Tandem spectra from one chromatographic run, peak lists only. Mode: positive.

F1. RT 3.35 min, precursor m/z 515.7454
strong (>30%): 155.079 230.111
medium (5-30%): 127.082 133.060 159.088 172.105 173.054 226.114 226.152 231.115 254.153 272.124 277.117 302.098 302.144 325.222 373.172 401.124 426.199 449.171
weak (<5%): 120.078 385.127

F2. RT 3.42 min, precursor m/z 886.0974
strong (>30%): 265.067 644.011
medium (5-30%): 255.058 265.003 266.073 283.086 335.231 340.161 371.188 379.005 486.155 529.277 571.237 588.202 643.936 831.805

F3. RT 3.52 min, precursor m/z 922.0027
strong (>30%): 215.130 336.122
medium (5-30%): 136.069 274.108 299.060 299.142 301.068 369.184 441.221 442.223 455.193 483.186 537.241 580.231 677.997 726.180 789.971 820.724

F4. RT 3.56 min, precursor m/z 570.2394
strong (>30%): 570.240
medium (5-30%): 148.000 213.122 285.112 409.219 427.241 429.262 483.244 516.194 516.223 518.201 552.180 552.226 555.187 568.191 568.229
weak (<5%): 162.029 227.178 498.178 500.199 534.211 534.248

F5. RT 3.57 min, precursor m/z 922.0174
strong (>30%): 215.138 922.009
medium (5-30%): 136.075 227.104 336.076 336.118 422.133 441.236 442.242 483.186 588.299 592.248 789.992
weak (<5%): 105.065 245.104 288.125 324.160 337.120 576.247 622.228 677.964 678.978

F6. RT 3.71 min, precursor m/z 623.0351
strong (>30%): 477.991 540.007 558.016 623.033
medium (5-30%): 125.986 289.946 290.928 311.949 329.960 331.953 351.958 353.954 373.960 393.971 395.965 413.974 415.972 455.988 457.983 475.992 478.985 541.010

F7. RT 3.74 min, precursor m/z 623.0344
strong (>30%): 477.989 540.007 558.017 623.033
medium (5-30%): 125.988 287.946 289.936 290.926 329.957 331.953 333.950 351.959 353.955 393.970 413.974 415.970 455.987 457.983 475.992 541.009
weak (<5%): 245.940 478.985

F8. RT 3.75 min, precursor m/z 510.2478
strong (>30%): 126.015 183.115 208.062 209.130 227.139 305.225 323.236 333.218 335.230 351.231 367.223 369.239
medium (5-30%): 159.116 195.115 197.133 199.146 253.154 317.219 321.218 331.199 349.209 476.244

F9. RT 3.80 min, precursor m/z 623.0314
strong (>30%): 477.990 540.007 558.018 623.033
medium (5-30%): 289.944 331.953 351.959 393.969 413.976 415.970 455.987 457.984 475.994 541.010
weak (<5%): 287.946 291.940 333.945 353.953 373.963 478.989 559.015

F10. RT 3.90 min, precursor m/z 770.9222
strong (>30%): 460.250 478.260 496.271 514.281
medium (5-30%): 335.235 336.240 353.246 461.253 479.264 480.264 497.274 498.273 515.286
weak (<5%): 516.284

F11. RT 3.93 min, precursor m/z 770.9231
strong (>30%): 478.261 496.271 497.275 514.282
medium (5-30%): 335.236 336.240 353.246 460.250 461.255 479.265 480.267 498.275 515.286
weak (<5%): 462.257 516.284

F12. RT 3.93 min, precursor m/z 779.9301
strong (>30%): 460.250 478.261 496.271 497.275 514.282 536.264
medium (5-30%): 335.233 336.238 353.247 461.254 479.264 480.263 498.273 515.285 516.284 532.293 533.300 537.269
weak (<5%): 411.249 462.253

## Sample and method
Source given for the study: animalia
Mass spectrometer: maXis
Preparation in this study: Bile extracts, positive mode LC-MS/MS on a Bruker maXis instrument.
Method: positive mode LC-MS/MS, maXis
Material: bile
Data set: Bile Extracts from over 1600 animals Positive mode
